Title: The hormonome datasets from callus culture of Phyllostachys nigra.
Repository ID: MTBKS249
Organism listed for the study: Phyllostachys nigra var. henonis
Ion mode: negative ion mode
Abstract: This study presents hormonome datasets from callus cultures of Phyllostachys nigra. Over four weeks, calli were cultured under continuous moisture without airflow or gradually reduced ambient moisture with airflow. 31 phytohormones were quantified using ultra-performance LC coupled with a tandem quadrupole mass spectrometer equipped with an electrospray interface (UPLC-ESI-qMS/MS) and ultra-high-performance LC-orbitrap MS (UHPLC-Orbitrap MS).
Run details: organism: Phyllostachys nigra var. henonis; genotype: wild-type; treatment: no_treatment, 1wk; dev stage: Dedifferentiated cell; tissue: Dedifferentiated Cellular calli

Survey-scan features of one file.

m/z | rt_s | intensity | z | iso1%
331.167 | 1089 | 2.0e3 | - | -
333.284 | 1089 | 2.8e3 | - | -
331.205 | 1091 | 1.9e3 | - | -
331.249 | 1093 | 6.2e4 | - | -
333.023 | 1094 | 2.3e3 | - | -
331.051 | 1095 | 1.4e3 | - | -
331.177 | 1098 | 6.1e4 | - | -
331.117 | 1100 | 7.6e3 | - | -
333.075 | 1100 | 4.2e3 | - | -
331.153 | 1100 | 2.6e4 | - | -
333.182 | 1100 | 2.0e3 | - | -
333.208 | 1101 | 2.1e3 | - | -
331.131 | 1103 | 1.6e3 | - | -
333.023 | 1104 | 2.0e3 | - | -
333.111 | 1105 | 1.5e3 | - | -
333.229 | 1105 | 5.8e3 | - | -
333.156 | 1107 | 4.9e3 | - | -
331.167 | 1108 | 2.6e3 | - | -
331.203 | 1109 | 2.6e3 | - | -
333.120 | 1110 | 4.1e3 | - | -
322.203 | 1113 | 4.5e4 | - | -
328.120 | 1114 | 1.5e3 | - | -
322.070 | 1115 | 3.1e3 | - | -
328.248 | 1117 | 1.5e3 | - | -
328.177 | 1123 | 1.2e4 | - | -
328.157 | 1124 | 1.7e3 | - | -
328.201 | 1127 | 4.1e3 | - | -
328.248 | 1127 | 1.7e3 | - | -
322.138 | 1129 | 1.4e3 | - | -
328.168 | 1130 | 1.4e3 | - | -
328.139 | 1130 | 9.3e3 | - | -
328.117 | 1132 | 2.6e3 | - | -
328.222 | 1134 | 6.6e5 | - | -
322.188 | 1139 | 1.2e3 | - | -
328.248 | 1141 | 1.5e3 | - | -
328.157 | 1141 | 1.8e3 | - | -
322.203 | 1144 | 1.9e4 | - | -
328.177 | 1146 | 2.1e3 | - | -
322.094 | 1146 | 1.4e3 | - | -
328.249 | 1148 | 3.3e3 | - | -
328.149 | 1148 | 3.3e3 | - | -
322.130 | 1151 | 1.9e3 | - | -
322.151 | 1151 | 1.2e3 | - | -
322.115 | 1153 | 1.1e3 | - | -
328.120 | 1153 | 2.2e3 | - | -
322.094 | 1155 | 2.5e3 | - | -
322.203 | 1159 | 1.9e4 | - | -
328.139 | 1160 | 6.5e3 | - | -
328.167 | 1161 | 1.5e3 | - | -
322.175 | 1163 | 1.5e4 | - | -
322.130 | 1165 | 2.0e3 | - | -
328.177 | 1166 | 3.4e3 | - | -
322.211 | 1166 | 1.9e3 | - | -
322.166 | 1173 | 9.6e3 | - | -
328.223 | 1175 | 5.3e6 | - | -
322.203 | 1178 | 2.4e4 | - | -
322.130 | 1186 | 1.5e3 | - | -
328.249 | 1191 | 3.7e3 | - | -
328.120 | 1191 | 1.7e3 | - | -
322.175 | 1193 | 7.8e3 | - | -
328.120 | 1195 | 2.3e3 | - | -
322.072 | 1196 | 1.6e3 | - | -
328.177 | 1198 | 1.6e3 | - | -
322.211 | 1200 | 5.5e3 | - | -
322.115 | 1200 | 1.2e3 | - | -
322.187 | 1202 | 1.3e3 | - | -
322.136 | 1206 | 2.4e4 | - | -
328.149 | 1208 | 2.8e3 | - | -
328.177 | 1209 | 1.5e3 | - | -
322.166 | 1209 | 2.5e3 | - | -
322.187 | 1215 | 1.0e3 | - | -
322.211 | 1222 | 1.5e3 | - | -
